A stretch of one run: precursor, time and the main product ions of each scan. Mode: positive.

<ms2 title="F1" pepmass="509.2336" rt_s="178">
<masses>80.9834 86.0480 98.0504 137.0244 147.0076 163.0068 172.0748 173.0584 190.0607 195.0584 293.1335 326.1984 329.1612 344.2053 347.1692 506.2415 507.2434 507.2831</masses>
<heights>239 350 293 247 668 510 244 249 281 658 295 370 929 257 786 963 928 999</heights>
</ms2>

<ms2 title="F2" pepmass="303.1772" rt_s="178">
<masses>95.9983 105.0260 119.0432 131.0462 137.0239 143.0487 167.0499 183.0869 211.1218 216.0762 239.1547 243.0884 244.0757 244.0990 258.0912 284.1072 301.1070 301.1390</masses>
<heights>323 471 548 529 423 331 406 319 635 361 306 999 349 559 365 350 577 812</heights>
</ms2>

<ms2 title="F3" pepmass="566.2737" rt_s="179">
<masses>110.0280 132.0415 155.0578 156.0423 157.0455 159.0577 160.0610 170.0279 187.0561 197.0997 279.1047 296.1338 324.1295 325.1143 342.1421 520.2625 548.2580 566.2725</masses>
<heights>821 47 297 871 60 999 106 44 56 81 44 59 82 110 108 118 66 310</heights>
</ms2>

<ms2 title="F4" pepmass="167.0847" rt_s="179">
<masses>95.0134 97.0303 109.0080 109.0323 110.0383 111.0123 123.0142 123.0507 124.0228 125.0304 133.0133 137.0328 138.0407 139.0454 148.0389 151.0508 152.0591 167.0850</masses>
<heights>97 88 64 365 51 97 58 63 70 89 93 999 679 45 112 48 259 172</heights>
</ms2>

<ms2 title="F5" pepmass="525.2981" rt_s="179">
<masses>86.0479 110.0278 156.0413 158.0837 163.0048 195.0576 197.0997 209.0759 214.0800 227.0889 228.0903 251.1264 334.0917 436.2480 522.1746 522.2103 523.2373 525.2979</masses>
<heights>312 999 103 283 92 153 90 161 110 894 127 108 137 109 233 192 208 225</heights>
</ms2>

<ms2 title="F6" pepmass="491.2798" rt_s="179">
<masses>136.0372 147.0074 195.0589 197.0994 213.0642 233.1051 293.1357 294.1366 295.1481 299.1174 311.1478 329.1602 330.1628 392.2082 488.1935 488.2143 489.1944 489.2255</masses>
<heights>360 994 415 259 353 602 775 276 295 223 626 999 285 314 225 246 311 302</heights>
</ms2>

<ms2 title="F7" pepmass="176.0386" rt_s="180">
<masses>103.0095 117.0144 121.0347 122.0435 130.0269 131.0309 132.0041 132.0399 133.0133 134.0213 135.0544 136.0614 144.0441 148.0397 150.0184 160.0422 174.0592 176.0390</masses>
<heights>424 306 416 317 825 346 274 489 999 715 261 357 273 827 528 318 944 872</heights>
</ms2>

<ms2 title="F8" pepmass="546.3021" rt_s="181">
<masses>70.0134 84.0313 120.0414 147.0088 163.0056 195.0580 196.0618 211.1184 295.1499 313.1646 366.2307 367.2334 384.2418 385.2452 543.2110 543.2684 544.2133 546.3032</masses>
<heights>20 27 26 30 30 216 22 21 27 47 271 74 245 49 24 34 61 999</heights>
</ms2>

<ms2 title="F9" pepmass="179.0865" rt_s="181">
<masses>79.9983 107.0153 121.0347 122.0189 122.0421 132.0396 134.0556 135.0538 136.0618 137.0667 146.0461 147.0559 149.0693 150.0210 160.0426 161.0736 164.0612 179.0879</masses>
<heights>97 87 879 165 241 106 101 548 999 105 124 127 85 127 93 99 101 224</heights>
</ms2>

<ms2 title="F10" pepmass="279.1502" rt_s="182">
<masses>98.9303 120.0386 121.0328 122.0188 150.0207 159.0511 160.0415 163.0902 164.0378 177.0239 186.0634 188.0741 190.0537 218.0563 232.0738 236.0794 277.1075 277.1479</masses>
<heights>539 628 486 427 934 458 460 999 553 457 441 430 427 442 451 426 507 697</heights>
</ms2>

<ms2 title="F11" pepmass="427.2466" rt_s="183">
<masses>83.9954 86.0480 87.0514 183.1187 195.0584 197.1000 198.1016 203.1113 204.1139 211.1172 225.0978 231.1445 267.1284 313.1385 328.2086 425.1678 425.2014 425.2346</masses>
<heights>76 999 57 158 118 788 97 238 51 85 113 77 77 59 121 89 99 71</heights>
</ms2>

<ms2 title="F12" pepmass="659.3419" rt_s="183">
<masses>86.0478 120.0395 141.0666 163.0046 169.0645 195.0587 199.0805 227.0784 245.1061 316.1481 344.1673 345.1731 491.2473 656.2801 656.3343 657.2628 657.3240 659.3428</masses>
<heights>153 236 239 149 295 113 110 329 132 138 999 178 177 223 139 263 271 467</heights>
</ms2>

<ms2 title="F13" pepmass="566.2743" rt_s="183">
<masses>110.0278 155.0574 156.0423 157.0455 159.0577 160.0607 163.0054 181.1391 197.1010 296.1321 324.1293 325.1147 342.1425 520.2625 563.2418 564.2295 564.3403 566.2701</masses>
<heights>853 325 842 74 999 119 76 107 103 81 88 104 121 163 102 198 167 534</heights>
</ms2>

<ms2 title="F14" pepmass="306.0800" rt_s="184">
<masses>80.9835 95.9975 120.0407 136.0374 148.0402 160.0409 188.0414 188.0591 190.0554 227.0686 233.0439 234.0497 244.0760 244.1050 286.1231 304.0940 304.1368 304.1728</masses>
<heights>156 313 144 125 137 154 170 130 156 167 999 175 147 124 116 189 276 148</heights>
</ms2>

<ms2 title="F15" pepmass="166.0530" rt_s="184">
<masses>80.0001 94.0185 104.0048 105.0134 108.0005 109.0086 110.0142 122.0205 123.0263 124.0355 133.0134 137.0323 140.0333 148.0398 149.0433 151.0286 152.0595 166.0529</masses>
<heights>43 47 88 58 29 319 47 51 39 220 482 35 36 999 61 106 50 287</heights>
</ms2>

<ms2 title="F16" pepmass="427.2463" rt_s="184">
<masses>70.0119 86.0481 114.9970 120.0397 154.0882 159.0342 166.0554 183.1181 195.0587 197.1005 203.1126 216.0979 267.1259 313.1406 328.2076 424.1643 425.1692 425.1996</masses>
<heights>106 999 108 146 191 106 99 272 325 598 198 332 132 110 138 102 350 252</heights>
</ms2>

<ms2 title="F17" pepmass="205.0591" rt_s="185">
<masses>80.9836 108.0004 108.9853 123.0153 130.0258 133.0159 134.0210 145.0313 146.0248 148.0395 158.0265 160.0411 161.0334 162.0557 176.0394 178.0554 187.0551 205.0593</masses>
<heights>570 400 501 745 379 553 369 343 426 924 445 662 768 373 594 999 417 858</heights>
</ms2>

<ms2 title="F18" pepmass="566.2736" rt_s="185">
<masses>86.0475 110.0280 120.0398 155.0571 156.0415 159.0572 163.0055 181.1382 197.1000 198.0939 225.1342 520.2626 563.2053 563.2393 563.3004 564.2275 564.3280 566.2745</masses>
<heights>158 999 129 347 860 938 162 229 143 153 163 159 159 238 155 334 264 524</heights>
</ms2>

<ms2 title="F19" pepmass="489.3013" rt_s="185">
<masses>70.0138 84.0324 86.0477 110.0272 120.0397 136.0366 141.0282 152.0720 163.0056 180.0714 183.1187 195.0586 209.1007 227.1141 228.1160 486.2085 487.2144 489.3016</masses>
<heights>145 138 252 112 172 140 116 626 175 479 152 367 142 188 127 156 303 999</heights>
</ms2>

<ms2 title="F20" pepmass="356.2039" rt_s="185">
<masses>83.9960 86.0478 120.0399 126.0143 129.0276 132.0632 137.0227 150.0178 188.0402 197.0997 202.0589 217.0711 296.0793 296.1087 310.1302 338.1219 354.1212 354.1580</masses>
<heights>383 788 331 247 259 265 268 200 245 636 202 237 199 202 244 309 739 999</heights>
</ms2>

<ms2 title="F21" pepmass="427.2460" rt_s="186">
<masses>83.9954 86.0479 87.0516 137.0208 157.0987 183.1187 185.0983 195.0582 197.0998 203.1102 225.0941 231.0867 267.1295 281.1304 313.1382 425.1698 425.1908 425.2324</masses>
<heights>119 999 114 113 388 127 232 328 467 153 93 95 187 108 156 187 194 102</heights>
</ms2>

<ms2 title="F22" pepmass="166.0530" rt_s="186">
<masses>79.9989 91.0064 94.0181 104.0048 105.0134 109.0097 110.0166 120.0389 121.0354 122.0200 124.0358 133.0139 134.0153 147.0306 148.0399 149.0419 151.0282 166.0527</masses>
<heights>68 59 64 65 122 207 83 70 71 55 190 515 52 72 999 78 59 202</heights>
</ms2>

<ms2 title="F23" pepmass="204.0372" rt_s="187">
<masses>118.0238 130.0257 133.0129 134.0211 144.0440 145.0323 146.0240 148.0399 149.0460 158.0259 159.0345 160.0405 161.0504 163.0326 176.0392 178.0547 186.0257 204.0372</masses>
<heights>999 514 624 211 196 217 335 904 206 878 246 267 259 222 427 593 251 802</heights>
</ms2>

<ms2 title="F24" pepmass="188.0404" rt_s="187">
<masses>115.0112 117.0162 130.0245 132.0413 133.0135 143.0341 144.0432 145.0445 146.0237 146.0492 147.0307 160.0431 161.0487 162.0585 170.0280 175.0316 186.0602 188.0400</masses>
<heights>192 371 363 274 244 208 432 235 558 270 651 999 225 506 218 385 322 641</heights>
</ms2>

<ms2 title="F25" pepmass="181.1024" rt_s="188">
<masses>94.0165 95.0137 108.0355 109.0322 110.0392 111.0490 115.0118 120.0393 121.0363 122.0190 123.0191 125.0302 135.0527 138.0409 139.0487 140.0517 141.0199 181.1033</masses>
<heights>21 96 19 122 24 164 30 23 33 19 21 24 28 999 531 37 20 144</heights>
</ms2>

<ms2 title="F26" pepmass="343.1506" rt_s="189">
<masses>86.0477 95.9981 120.0393 137.0210 146.0235 176.0396 177.0245 184.0656 184.1031 202.0568 206.0530 282.0949 296.1110 324.1068 326.1226 341.1404 341.1692 343.1516</masses>
<heights>310 999 717 310 877 281 243 495 263 307 270 303 298 377 346 814 543 945</heights>
</ms2>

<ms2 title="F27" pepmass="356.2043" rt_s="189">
<masses>86.0476 110.0159 120.0398 132.0620 137.0209 176.0385 190.0575 195.0572 197.1016 216.0742 268.0771 296.1131 310.1259 312.1091 336.1080 340.1418 354.1247 354.1536</masses>
<heights>986 301 335 222 260 216 189 191 219 239 211 198 283 192 229 228 834 999</heights>
</ms2>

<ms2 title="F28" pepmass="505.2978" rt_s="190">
<masses>70.0125 80.9833 86.0472 95.9984 120.0396 141.0284 152.0718 153.0756 155.0482 180.0712 181.0733 183.1189 195.0585 209.1019 395.1801 406.2234 503.2135 505.2982</masses>
<heights>88 46 49 54 51 95 530 59 51 377 51 78 59 113 154 142 42 999</heights>
</ms2>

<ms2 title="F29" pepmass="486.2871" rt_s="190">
<masses>86.0480 101.0258 131.0791 132.0629 152.0708 180.0718 195.0588 197.0998 225.0971 227.1146 242.1264 243.1120 244.1425 260.1399 483.1805 483.2192 484.1929 484.2374</masses>
<heights>999 265 292 194 282 268 423 350 163 389 965 548 139 184 138 177 361 268</heights>
</ms2>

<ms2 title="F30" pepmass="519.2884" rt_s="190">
<masses>86.0477 101.0256 110.0272 120.0397 121.0426 152.0719 163.0070 165.0690 180.0717 195.0583 197.1001 233.1404 261.1031 276.1146 278.1309 516.1951 517.1992 517.2725</masses>
<heights>72 59 108 999 72 88 122 170 87 77 80 65 212 182 82 77 85 57</heights>
</ms2>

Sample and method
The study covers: Paenibacillus peoriae KCTC 3763, Pseudomonas fluorescens
MS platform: impact HD
Study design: Bacterial strains (Paenibacillus peoriae, Pseudomonas fluorescens and an unknown Paenibacillus) were grown on ground coffee and sampled over a time course of 0 to 7 days. Coffee without inoculum serves as a matrix control.
Sample: material: ground coffee culture extract; extract: 50% methanol in water; time: day 7
Data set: Paenibacillus and Pseudomonas | coffee culture | MS POS
Keywords: Coffee, Microbial culture
